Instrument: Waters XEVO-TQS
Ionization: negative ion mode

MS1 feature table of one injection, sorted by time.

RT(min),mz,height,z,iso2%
2.13,257.679,4.7e6,-,-
2.13,255.694,4.6e6,-,-
2.13,164.978,4.3e6,-,-
2.13,257.743,4.0e6,-,-
2.13,201.342,3.6e6,-,-
2.13,257.423,3.4e6,-,-
2.13,310.941,2.6e6,-,-
2.13,172.404,2.3e6,-,-
2.13,261.776,2.0e6,-,-
2.13,201.470,2.0e6,-,-
2.13,159.088,2.0e6,-,-
2.13,283.798,1.9e6,-,-
2.17,198.141,1.2e7,-,-
2.17,182.904,1.1e7,-,-
2.17,197.244,1.1e7,-,-
2.17,195.260,1.1e7,-,-
2.17,199.421,1.0e7,-,-
2.17,182.840,9.8e6,-,-
2.17,182.968,9.4e6,-,-
2.17,199.357,9.4e6,-,-
2.17,183.096,8.9e6,-,-
2.17,182.776,8.7e6,-,-
2.17,200.125,8.6e6,-,-
2.17,182.648,8.0e6,-,-
2.17,182.712,7.9e6,-,-
2.17,182.584,7.7e6,-,-
2.17,196.156,7.3e6,-,-
2.17,183.160,6.9e6,-,-
2.17,185.016,6.5e6,-,-
2.17,184.760,6.5e6,-,-
2.17,185.080,6.2e6,-,-
2.17,198.205,6.0e6,-,-
2.17,195.196,6.0e6,-,-
2.17,182.520,5.8e6,-,-
2.17,184.632,5.1e6,-,-
2.17,155.758,4.9e6,-,-
2.17,156.015,4.9e6,-,-
2.17,182.456,4.8e6,-,-
2.17,155.823,4.8e6,-,-
2.17,201.982,4.4e6,-,-
2.17,255.822,4.3e6,-,-
2.17,199.229,4.2e6,-,-
2.17,196.220,4.1e6,-,-
2.17,164.722,3.8e6,-,-
2.17,153.582,3.7e6,-,-
2.17,153.966,3.4e6,-,-
2.17,201.278,3.4e6,-,-
2.17,201.534,3.4e6,-,-
2.17,201.726,3.4e6,-,-
2.17,201.854,3.2e6,-,-
2.17,153.454,3.2e6,-,-
2.17,164.786,3.1e6,-,-
2.17,154.030,3.1e6,-,-
2.17,170.740,2.8e6,-,-
2.17,201.406,2.8e6,-,-
2.17,174.645,2.8e6,-,-
2.17,201.598,2.6e6,-,-
2.17,170.676,2.5e6,-,-
2.17,201.662,2.4e6,-,-
2.17,136.104,2.4e6,-,-
2.17,153.390,2.4e6,-,-
2.17,123.875,2.4e6,-,-
2.17,158.575,1.9e6,-,-
2.22,134.759,1.2e7,-,-
2.22,134.887,1.2e7,-,-
2.22,134.503,1.1e7,-,-
2.22,135.015,1.0e7,-,-
2.22,134.567,1.0e7,-,-
2.22,134.951,1.0e7,-,-
2.22,135.079,9.5e6,-,-
2.22,135.143,9.1e6,-,-
2.22,134.631,8.5e6,-,-
2.22,134.439,7.4e6,-,-
2.22,155.951,7.1e6,-,-
2.22,160.432,5.8e6,-,-
2.22,184.952,5.6e6,-,-
2.22,136.616,5.6e6,-,-
2.22,155.630,5.4e6,-,-
2.22,155.694,5.3e6,-,-
2.22,184.888,5.2e6,-,-
2.22,136.744,5.1e6,-,-
2.22,136.680,5.1e6,-,-
2.22,136.872,5.0e6,-,-
2.22,156.079,4.9e6,-,-
2.22,155.502,4.9e6,-,-
2.22,155.887,4.9e6,-,-
2.22,153.646,4.8e6,-,-
2.22,134.375,4.7e6,-,-
2.22,153.774,4.7e6,-,-
2.22,135.207,4.4e6,-,-
2.22,137.000,4.3e6,-,-
2.22,153.710,4.3e6,-,-
2.22,137.128,4.2e6,-,-
2.22,157.679,4.0e6,-,-
2.22,155.438,4.0e6,-,-
2.22,156.143,3.9e6,-,-
2.22,136.808,3.8e6,-,-
2.22,153.518,3.8e6,-,-
2.22,164.593,3.3e6,-,-
2.22,137.064,3.1e6,-,-
